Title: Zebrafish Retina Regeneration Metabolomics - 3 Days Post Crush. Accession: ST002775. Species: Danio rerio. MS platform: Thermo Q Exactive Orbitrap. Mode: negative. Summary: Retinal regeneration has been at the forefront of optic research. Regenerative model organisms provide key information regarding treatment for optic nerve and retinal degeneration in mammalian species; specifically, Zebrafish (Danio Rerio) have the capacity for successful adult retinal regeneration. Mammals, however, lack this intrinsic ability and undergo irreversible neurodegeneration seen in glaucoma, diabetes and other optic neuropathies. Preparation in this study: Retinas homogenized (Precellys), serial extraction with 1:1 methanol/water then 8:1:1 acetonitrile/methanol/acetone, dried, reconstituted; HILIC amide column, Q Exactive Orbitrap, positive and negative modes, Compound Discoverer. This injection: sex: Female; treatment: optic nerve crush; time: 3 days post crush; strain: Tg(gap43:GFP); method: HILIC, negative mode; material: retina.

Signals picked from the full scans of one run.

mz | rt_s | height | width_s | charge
429.052 | 734 | 5.4e4 | 68 | -
138.030 | 736 | 3.0e4 | 6 | -
239.872 | 737 | 4.2e4 | 16 | -
157.976 | 737 | 3.5e4 | 7 | -
328.169 | 737 | 3.3e4 | 9 | -
228.205 | 738 | 4.4e4 | 58 | -
108.019 | 739 | 4.0e4 | 10 | -
141.055 | 739 | 3.8e4 | 19 | -
131.989 | 739 | 3.5e4 | 5 | -
225.062 | 740 | 3.1e4 | 9 | -
197.154 | 741 | 4.9e4 | 28 | -
180.956 | 741 | 3.4e4 | 9 | -
96.969 | 741 | 3.1e4 | 6 | -
122.024 | 742 | 4.4e4 | 48 | -
157.921 | 742 | 4.0e4 | 7 | -
141.936 | 742 | 3.0e4 | 6 | -
339.924 | 743 | 6.9e4 | 47 | -
314.806 | 743 | 3.3e4 | 24 | -
98.948 | 743 | 2.9e4 | 4 | -
141.020 | 744 | 6.8e4 | 10 | -
199.911 | 745 | 6.5e4 | 185 | -
251.149 | 745 | 4.1e4 | 29 | -
396.932 | 745 | 3.5e4 | 17 | -
338.762 | 746 | 1.6e5 | 74 | -
80.011 | 746 | 6.3e4 | 58 | -
179.071 | 746 | 4.0e4 | 14 | -
185.932 | 746 | 3.5e4 | 17 | -
138.910 | 747 | 2.2e5 | 54 | -
176.082 | 747 | 5.3e4 | 21 | -
239.068 | 747 | 4.6e4 | 80 | -
438.687 | 747 | 4.5e4 | 28 | -
146.053 | 747 | 3.6e4 | 17 | -
164.895 | 747 | 3.4e4 | 14 | -
163.911 | 748 | 4.9e4 | 81 | -
171.027 | 748 | 4.2e4 | 35 | -
108.019 | 748 | 3.9e4 | 30 | -
133.016 | 748 | 3.9e4 | 22 | -
190.859 | 748 | 3.3e4 | 5 | -
116.006 | 748 | 3.0e4 | 6 | -
130.956 | 749 | 2.2e5 | 77 | -
202.906 | 749 | 1.1e5 | 9 | -
176.127 | 749 | 4.6e4 | 26 | -
313.899 | 749 | 4.3e4 | 7 | -
184.937 | 750 | 3.9e4 | 19 | -
496.974 | 751 | 5.1e4 | 9 | -
183.102 | 751 | 4.0e4 | 27 | -
162.019 | 751 | 3.8e4 | 50 | -
149.060 | 751 | 3.6e4 | 24 | -
240.970 | 752 | 4.1e4 | 34 | -
192.111 | 752 | 3.8e4 | 5 | -
175.087 | 752 | 3.8e4 | 19 | -
215.859 | 752 | 3.7e4 | 32 | -
215.129 | 752 | 3.5e4 | 14 | -
390.295 | 752 | 3.3e4 | 9 | -
223.927 | 753 | 1.8e5 | 63 | -
240.942 | 753 | 6.5e4 | 75 | -
299.858 | 753 | 4.6e4 | 93 | -
148.095 | 753 | 4.5e4 | 27 | -
265.938 | 753 | 4.4e4 | 27 | -
110.024 | 753 | 4.2e4 | 10 | -
339.797 | 753 | 3.7e4 | 9 | -
105.045 | 753 | 3.7e4 | 16 | -
236.871 | 753 | 3.6e4 | 9 | -
168.986 | 754 | 9.2e4 | 52 | -
339.762 | 754 | 5.6e4 | 53 | -
170.090 | 754 | 4.7e4 | 28 | -
119.024 | 754 | 4.2e4 | 27 | -
187.134 | 754 | 3.6e4 | 16 | -
180.956 | 754 | 3.1e4 | 6 | -
353.217 | 755 | 4.4e4 | 29 | -
116.915 | 756 | 6.6e4 | 8 | -
116.934 | 756 | 4.2e4 | 13 | -
301.072 | 756 | 3.3e4 | 17 | -
116.034 | 758 | 5.4e4 | 95 | -
97.930 | 758 | 4.5e4 | 117 | -
112.039 | 758 | 4.4e4 | 34 | -
206.155 | 758 | 4.1e4 | 7 | -
160.954 | 758 | 3.9e4 | 19 | -
90.027 | 759 | 5.2e4 | 124 | -
96.968 | 759 | 3.6e4 | 16 | -
399.890 | 759 | 3.1e4 | 7 | -
172.106 | 760 | 4.2e4 | 45 | -
136.016 | 760 | 4.2e4 | 36 | -
316.983 | 760 | 3.7e4 | 7 | -
113.988 | 761 | 6.5e4 | 67 | -
286.884 | 761 | 6.3e4 | 134 | -
158.949 | 761 | 4.4e4 | 25 | -
170.082 | 761 | 4.4e4 | 31 | -
331.150 | 761 | 3.7e4 | 10 | -
202.906 | 762 | 1.1e5 | 10 | -
158.946 | 762 | 5.2e4 | 7 | -
496.974 | 762 | 4.1e4 | 6 | -
530.467 | 762 | 4.0e4 | 15 | -
103.003 | 763 | 5.4e4 | 73 | -
352.225 | 763 | 4.4e4 | 15 | -
163.949 | 763 | 3.7e4 | 36 | -
125.035 | 763 | 3.4e4 | 7 | -
203.904 | 764 | 5.3e4 | 75 | -
411.112 | 764 | 3.7e4 | 12 | -
225.062 | 764 | 3.7e4 | 8 | -
